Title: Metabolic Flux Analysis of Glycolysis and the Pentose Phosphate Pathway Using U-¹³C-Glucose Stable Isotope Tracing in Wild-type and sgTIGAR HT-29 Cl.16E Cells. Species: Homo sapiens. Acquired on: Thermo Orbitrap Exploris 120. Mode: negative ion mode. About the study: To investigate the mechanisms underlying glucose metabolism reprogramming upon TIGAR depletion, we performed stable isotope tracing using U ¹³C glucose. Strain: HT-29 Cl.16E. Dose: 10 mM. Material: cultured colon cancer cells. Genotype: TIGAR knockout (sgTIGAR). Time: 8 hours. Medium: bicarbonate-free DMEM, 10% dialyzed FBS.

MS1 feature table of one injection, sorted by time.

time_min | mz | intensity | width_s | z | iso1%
5.59 | 634.0763 | 1.2e6 | 3 | - | -
5.59 | 635.0796 | 1.0e6 | 3 | - | -
5.59 | 306.5470 | 9.5e5 | 2 | - | -
5.59 | 640.0963 | 8.3e5 | 3 | - | -
5.59 | 302.5335 | 6.2e5 | 2 | 2 | 23
5.59 | 201.0710 | 5.9e5 | 2 | - | -
5.59 | 310.0586 | 5.0e5 | 2 | 2 | 48
5.59 | 719.0429 | 5.0e5 | 2 | 1 | 47
5.59 | 305.0416 | 4.6e5 | 2 | - | -
5.59 | 308.0520 | 4.3e5 | 1 | 2 | 63
5.59 | 697.0952 | 4.3e5 | 2 | 1 | 29
5.59 | 507.0905 | 4.1e5 | 2 | - | -
5.59 | 714.0260 | 3.5e5 | 1 | - | -
5.59 | 632.0698 | 3.1e5 | 2 | - | -
5.59 | 692.0784 | 3.0e5 | 2 | - | -
5.59 | 197.0399 | 2.7e5 | 2 | - | -
5.59 | 657.0750 | 2.7e5 | 3 | - | -
5.59 | 639.5944 | 2.7e5 | 2 | 1 | 58
5.59 | 635.5808 | 2.7e5 | 1 | - | -
5.59 | 642.6042 | 2.5e5 | 2 | - | -
5.59 | 136.8917 | 2.5e5 | 4 | - | -
5.59 | 705.9991 | 2.4e5 | 1 | - | -
5.59 | 718.0865 | 2.4e5 | 3 | - | -
5.59 | 712.0198 | 2.0e5 | 1 | - | -
5.59 | 645.5696 | 1.9e5 | 3 | 2 | 85
5.59 | 644.0300 | 1.8e5 | 2 | - | -
5.59 | 665.0881 | 1.8e5 | 3 | - | -
5.60 | 96.9696 | 1.5e6 | 1 | - | -
5.60 | 723.1041 | 3.6e5 | 3 | 1 | 35
5.60 | 656.0577 | 2.3e5 | 3 | - | -
5.60 | 652.0570 | 2.3e5 | 2 | - | -
5.60 | 711.0160 | 2.0e5 | 1 | - | -
5.60 | 137.0277 | 1.8e5 | 3 | - | -
5.60 | 271.9261 | 1.7e6 | 2 | - | -
5.60 | 147.0210 | 1.0e6 | 1 | - | -
5.60 | 78.9590 | 7.3e5 | 4 | - | -
5.60 | 658.0643 | 4.1e5 | 3 | - | -
5.60 | 196.8949 | 3.6e5 | 2 | - | -
5.60 | 740.0676 | 3.2e5 | 2 | - | -
5.60 | 180.9000 | 3.1e5 | 1 | - | -
5.60 | 120.0316 | 3.1e5 | 6 | - | -
5.60 | 655.0546 | 2.8e5 | 2 | - | -
5.60 | 116.0717 | 2.8e5 | 19 | - | -
5.60 | 971.6381 | 2.4e5 | 2 | - | -
5.60 | 290.0653 | 2.4e5 | 4 | - | -
5.60 | 114.0189 | 2.3e5 | 2 | - | -
5.60 | 650.0372 | 1.8e5 | 3 | - | -
5.61 | 191.0197 | 1.9e6 | 3 | 1 | 12
5.61 | 193.0264 | 1.8e6 | 1 | - | -
5.61 | 145.0143 | 1.7e6 | 2 | 1 | 10
5.61 | 102.0278 | 1.3e6 | 2 | - | -
5.61 | 104.0345 | 1.0e6 | 2 | - | -
5.61 | 105.0378 | 8.3e5 | 2 | - | -
5.61 | 195.0331 | 8.1e5 | 2 | - | -
5.61 | 103.0311 | 7.9e5 | 2 | - | -
5.61 | 111.0088 | 7.7e5 | 3 | - | -
5.61 | 172.0008 | 7.4e5 | 1 | - | -
5.61 | 134.8947 | 7.4e5 | 4 | - | -
5.61 | 149.0277 | 6.4e5 | 2 | - | -
5.61 | 196.0365 | 6.4e5 | 3 | - | -
5.61 | 745.0849 | 3.0e5 | 4 | - | -
5.61 | 148.0243 | 2.9e5 | 2 | - | -
5.61 | 200.9497 | 2.3e5 | 2 | - | -
5.61 | 664.0854 | 2.0e5 | 3 | - | -
5.61 | 116.0255 | 1.8e5 | 4 | - | -
5.61 | 231.0622 | 5.1e5 | 1 | - | -
5.61 | 150.0310 | 3.9e5 | 2 | - | -
5.62 | 201.0255 | 1.6e6 | 3 | - | -
5.62 | 143.9914 | 2.4e5 | 1 | - | -
5.62 | 227.9367 | 1.9e5 | 2 | - | -
5.62 | 308.0760 | 6.6e5 | 3 | - | -
5.63 | 300.0490 | 4.2e5 | 3 | 1 | 13
5.63 | 306.0693 | 1.9e5 | 2 | - | -
5.63 | 116.9725 | 2.2e5 | 2 | - | -
5.63 | 194.9058 | 1.3e6 | 2 | - | -
5.64 | 146.9660 | 1.9e6 | 4 | - | -
5.64 | 116.9286 | 8.0e5 | 3 | - | -
5.64 | 305.0231 | 3.0e5 | 4 | - | -
5.64 | 387.0262 | 2.3e5 | 4 | - | -
5.64 | 223.0200 | 2.0e5 | 5 | - | -
5.64 | 318.0611 | 7.6e5 | 2 | - | -
5.64 | 143.9915 | 5.4e5 | 3 | - | -
5.64 | 319.0644 | 3.7e5 | 2 | - | -
5.64 | 203.0231 | 2.4e5 | 8 | - | -
5.64 | 320.0678 | 1.8e5 | 2 | - | -
5.65 | 116.9725 | 2.3e5 | 3 | - | -
5.66 | 129.0194 | 1.2e6 | 1 | - | -
5.66 | 168.0431 | 7.4e5 | 2 | - | -
5.67 | 131.0261 | 6.3e5 | 2 | - | -
5.67 | 133.0328 | 3.5e5 | 2 | - | -
5.67 | 150.0400 | 3.1e5 | 2 | - | -
5.67 | 354.0312 | 2.3e5 | 2 | - | -
5.67 | 147.0299 | 1.9e6 | 2 | 1 | 9
5.67 | 201.0255 | 1.6e6 | 2 | - | -
5.67 | 149.0366 | 9.5e5 | 2 | - | -
5.67 | 151.0433 | 4.9e5 | 2 | - | -
5.67 | 250.0462 | 2.2e5 | 2 | - | -
5.67 | 132.0294 | 2.0e5 | 2 | - | -
5.67 | 134.0361 | 1.9e5 | 2 | - | -
5.68 | 134.8947 | 4.4e5 | 2 | - | -
